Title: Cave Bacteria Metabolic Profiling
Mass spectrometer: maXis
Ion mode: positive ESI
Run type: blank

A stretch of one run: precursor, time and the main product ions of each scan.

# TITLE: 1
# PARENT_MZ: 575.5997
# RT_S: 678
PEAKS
m/z 200.2407 (11); m/z 228.2712 (12);
m/z 242.2848 (4); m/z 270.3173 (100);
m/z 271.3218 (19); m/z 298.3498 (5)
END

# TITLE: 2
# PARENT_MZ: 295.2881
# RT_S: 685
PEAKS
m/z 102.1301 (4); m/z 130.1605 (48);
m/z 131.1646 (7); m/z 184.2067 (8);
m/z 186.2225 (100); m/z 200.2356 (7);
m/z 201.2327 (5); m/z 212.2363 (5)
END

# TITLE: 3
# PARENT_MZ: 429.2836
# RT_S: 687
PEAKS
m/z 58.0178 (6); m/z 184.2055 (7);
m/z 186.2182 (6); m/z 191.0066 (7);
m/z 195.1466 (9); m/z 200.2385 (35);
m/z 201.2418 (8); m/z 203.8866 (5);
m/z 226.1837 (9); m/z 238.9353 (6);
m/z 327.1378 (8); m/z 385.2687 (7);
m/z 427.3208 (7); m/z 429.2834 (100)
END

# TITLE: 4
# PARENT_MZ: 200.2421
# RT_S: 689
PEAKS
m/z 114.1284 (2); m/z 116.1447 (26);
m/z 117.1469 (3); m/z 200.2399 (100)
END

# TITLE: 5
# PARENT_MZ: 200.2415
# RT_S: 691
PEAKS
m/z 114.1287 (3); m/z 116.1446 (29);
m/z 117.1477 (3); m/z 200.2390 (100)
END

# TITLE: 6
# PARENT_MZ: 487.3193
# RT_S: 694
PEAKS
m/z 70.0265 (5); m/z 80.9464 (5);
m/z 144.1760 (9); m/z 159.1572 (6);
m/z 200.2377 (100); m/z 201.2421 (18);
m/z 242.2855 (7); m/z 256.2999 (5);
m/z 269.9437 (5); m/z 270.3147 (27);
m/z 286.1467 (5); m/z 460.3600 (6);
m/z 485.3603 (4); m/z 487.3224 (76)
END

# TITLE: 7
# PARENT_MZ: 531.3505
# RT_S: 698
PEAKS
m/z 186.2217 (10); m/z 200.2386 (31);
m/z 201.2372 (5); m/z 228.2716 (6);
m/z 256.3028 (20); m/z 270.3154 (100);
m/z 271.3220 (30); m/z 298.3470 (14);
m/z 531.3491 (34)
END

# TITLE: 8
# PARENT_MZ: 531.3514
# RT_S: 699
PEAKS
m/z 186.2250 (5); m/z 200.2373 (20);
m/z 256.3006 (7); m/z 257.3016 (6);
m/z 270.3165 (100); m/z 271.3191 (20);
m/z 298.3481 (7); m/z 299.3561 (4);
m/z 531.3475 (24)
END

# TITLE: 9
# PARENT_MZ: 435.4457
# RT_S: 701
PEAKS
m/z 200.2394 (100); m/z 201.2420 (15);
m/z 270.3174 (12)
END

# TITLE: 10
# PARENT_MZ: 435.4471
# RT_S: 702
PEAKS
m/z 200.2398 (100); m/z 201.2423 (13);
m/z 270.3175 (11)
END

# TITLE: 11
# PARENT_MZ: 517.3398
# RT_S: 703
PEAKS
m/z 128.1456 (11); m/z 130.1637 (13);
m/z 172.2091 (14); m/z 186.2268 (11);
m/z 200.2393 (70); m/z 201.2438 (40);
m/z 205.1521 (10); m/z 228.2712 (12);
m/z 242.2855 (33); m/z 256.3012 (28);
m/z 270.3197 (59); m/z 271.3255 (11);
m/z 284.3380 (17); m/z 517.3394 (100)
END

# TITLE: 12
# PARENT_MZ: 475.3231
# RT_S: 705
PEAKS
m/z 130.1598 (5); m/z 200.2392 (100);
m/z 201.2417 (14); m/z 242.2876 (13);
m/z 473.3142 (9)
END

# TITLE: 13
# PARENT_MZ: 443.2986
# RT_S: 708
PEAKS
m/z 100.1172 (7); m/z 136.8444 (8);
m/z 176.0449 (6); m/z 186.2206 (6);
m/z 200.2395 (100); m/z 201.2379 (10);
m/z 202.2370 (6); m/z 213.0032 (5);
m/z 228.2676 (8); m/z 256.3090 (5);
m/z 270.3188 (5); m/z 271.3194 (5);
m/z 394.2269 (7); m/z 443.2975 (76)
END

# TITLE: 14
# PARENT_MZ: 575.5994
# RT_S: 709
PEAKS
m/z 114.0903 (4); m/z 200.2392 (25);
m/z 201.2451 (6); m/z 228.2705 (11);
m/z 242.2859 (6); m/z 270.3166 (100);
m/z 271.3203 (25); m/z 272.3221 (7);
m/z 298.3487 (12)
END

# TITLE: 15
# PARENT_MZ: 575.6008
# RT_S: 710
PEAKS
m/z 200.2377 (28); m/z 228.2689 (12);
m/z 270.3163 (100); m/z 271.3189 (18)
END

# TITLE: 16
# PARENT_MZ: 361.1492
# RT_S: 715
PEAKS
m/z 128.1474 (14); m/z 130.1562 (10);
m/z 144.1882 (14); m/z 177.0933 (10);
m/z 185.0449 (10); m/z 200.2390 (100);
m/z 201.2437 (11); m/z 208.8918 (11);
m/z 216.0716 (10); m/z 270.0762 (9);
m/z 287.1785 (11); m/z 359.1993 (15);
m/z 359.3104 (11); m/z 361.1492 (20)
END

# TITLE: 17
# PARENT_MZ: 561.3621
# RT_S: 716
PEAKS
m/z 124.0880 (9); m/z 200.2386 (76);
m/z 201.2520 (10); m/z 214.2556 (9);
m/z 242.2861 (9); m/z 270.3155 (60);
m/z 271.3222 (31); m/z 298.3473 (26);
m/z 326.3723 (13); m/z 495.8206 (12);
m/z 533.7502 (9); m/z 559.3756 (13);
m/z 559.4150 (10); m/z 561.3621 (100)
END

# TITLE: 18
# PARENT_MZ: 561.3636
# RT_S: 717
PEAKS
m/z 130.1609 (11); m/z 133.0845 (11);
m/z 200.2368 (71); m/z 214.2562 (10);
m/z 228.2643 (10); m/z 256.3037 (31);
m/z 270.3128 (49); m/z 271.3171 (36);
m/z 298.3423 (20); m/z 299.3452 (11);
m/z 326.4047 (10); m/z 459.8036 (11);
m/z 477.8210 (11); m/z 561.3585 (100)
END

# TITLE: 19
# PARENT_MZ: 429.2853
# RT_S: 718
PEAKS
m/z 98.9397 (7); m/z 98.9535 (7);
m/z 131.0547 (8); m/z 187.2345 (7);
m/z 200.2407 (26); m/z 214.9959 (8);
m/z 217.0381 (7); m/z 227.0280 (7);
m/z 227.1808 (8); m/z 232.1270 (8);
m/z 270.3275 (7); m/z 271.3172 (7);
m/z 296.0017 (9); m/z 429.2814 (100)
END

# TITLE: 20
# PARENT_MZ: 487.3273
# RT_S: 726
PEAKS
m/z 100.1156 (4); m/z 144.1781 (6);
m/z 200.2392 (100); m/z 201.2419 (10);
m/z 228.2737 (5); m/z 242.2827 (5);
m/z 256.3026 (6); m/z 268.2578 (4);
m/z 270.3174 (27); m/z 271.3244 (5);
m/z 487.3262 (54)
END

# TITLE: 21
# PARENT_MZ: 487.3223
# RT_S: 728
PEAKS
m/z 129.9892 (4); m/z 144.1742 (4);
m/z 200.2384 (100); m/z 201.2419 (7);
m/z 228.2720 (5); m/z 256.2997 (5);
m/z 270.3174 (23); m/z 271.3193 (5);
m/z 487.3246 (42)
END

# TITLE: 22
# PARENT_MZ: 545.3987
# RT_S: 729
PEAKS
m/z 200.2388 (100); m/z 201.2416 (16);
m/z 270.3159 (16); m/z 271.3178 (5)
END

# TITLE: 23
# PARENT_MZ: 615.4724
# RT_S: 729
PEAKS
m/z 200.2372 (15); m/z 270.3158 (100);
m/z 271.3200 (24)
END

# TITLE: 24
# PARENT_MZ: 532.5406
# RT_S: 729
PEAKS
m/z 186.2226 (7); m/z 200.2379 (22);
m/z 201.2407 (7); m/z 256.3023 (7);
m/z 270.3169 (100); m/z 271.3184 (34);
m/z 298.3483 (13)
END

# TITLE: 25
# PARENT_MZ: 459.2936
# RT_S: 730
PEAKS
m/z 200.2389 (100); m/z 201.2396 (8);
m/z 270.3177 (21); m/z 459.2996 (16)
END

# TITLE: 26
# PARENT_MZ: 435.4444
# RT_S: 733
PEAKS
m/z 200.2391 (100); m/z 201.2415 (15);
m/z 270.3169 (13)
END

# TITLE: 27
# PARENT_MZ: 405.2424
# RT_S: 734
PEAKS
m/z 102.1302 (10); m/z 128.1482 (11);
m/z 130.1602 (100); m/z 131.1646 (26);
m/z 138.0704 (9); m/z 144.1779 (13);
m/z 172.2110 (17); m/z 186.2235 (13);
m/z 200.2391 (64); m/z 202.2379 (10);
m/z 228.2675 (9); m/z 242.2826 (15);
m/z 270.3152 (25); m/z 403.2733 (12)
END

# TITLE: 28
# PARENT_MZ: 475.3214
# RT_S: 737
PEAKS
m/z 116.1454 (4); m/z 200.2390 (100);
m/z 201.2425 (18); m/z 242.2827 (7);
m/z 270.3150 (7); m/z 473.3132 (11)
END

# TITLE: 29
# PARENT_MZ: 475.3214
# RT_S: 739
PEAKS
m/z 200.2385 (100); m/z 201.2424 (14);
m/z 242.2881 (5); m/z 270.3156 (4);
m/z 473.3097 (10)
END

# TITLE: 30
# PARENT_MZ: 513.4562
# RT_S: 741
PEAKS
m/z 101.0637 (4); m/z 200.2373 (100);
m/z 201.2436 (16); m/z 242.2863 (6);
m/z 243.2889 (5); m/z 270.3155 (10)
END
